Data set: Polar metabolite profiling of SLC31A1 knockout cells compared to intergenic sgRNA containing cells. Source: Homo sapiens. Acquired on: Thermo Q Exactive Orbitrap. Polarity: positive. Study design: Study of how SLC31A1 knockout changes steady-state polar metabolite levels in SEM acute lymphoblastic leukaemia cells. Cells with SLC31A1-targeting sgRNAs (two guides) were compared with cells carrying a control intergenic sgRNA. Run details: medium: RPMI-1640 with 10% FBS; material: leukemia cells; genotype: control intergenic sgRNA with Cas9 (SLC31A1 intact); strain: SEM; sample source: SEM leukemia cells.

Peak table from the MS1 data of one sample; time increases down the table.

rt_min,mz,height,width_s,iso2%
10.11,426.103,1.9e5,8,-
10.11,215.016,1.7e5,6,-
10.11,275.087,1.4e5,6,-
10.13,195.003,3.0e5,9,-
10.13,450.018,2.0e5,15,-
10.13,124.041,1.4e5,24,-
10.13,296.097,1.1e5,74,-
10.15,164.055,5.4e5,21,-
10.15,277.150,3.1e5,13,-
10.15,279.159,2.4e5,479,-
10.15,81.045,2.0e5,15,-
10.15,287.158,1.6e5,10,-
10.15,261.071,1.6e5,9,-
10.15,448.047,1.5e5,10,-
10.15,328.125,1.3e5,12,-
10.15,213.159,1.2e5,38,-
10.16,250.051,8.4e5,23,-
10.16,489.114,5.0e5,12,-
10.16,148.067,1.7e5,7,-
10.16,491.032,1.3e5,8,-
10.16,134.081,1.3e5,9,-
10.16,141.051,1.1e5,63,-
10.18,321.053,1.1e6,13,-
10.18,293.097,7.2e5,12,-
10.18,212.105,3.6e5,37,-
10.18,271.103,3.5e5,10,-
10.18,232.081,2.9e5,46,-
10.18,348.070,2.4e5,25,-
10.18,171.138,1.4e5,51,-
10.18,489.187,1.2e5,9,-
10.18,184.036,1.1e5,8,-
10.18,195.088,1.1e5,183,-
10.18,289.102,1.1e5,29,-
10.20,301.053,3.2e5,8,-
10.20,89.071,1.2e5,60,-
10.20,226.038,1.1e5,16,-
10.22,170.096,1.8e5,65,-
10.22,139.050,1.7e5,166,-
10.22,304.023,1.6e5,9,-
10.24,156.077,8.9e5,36,-
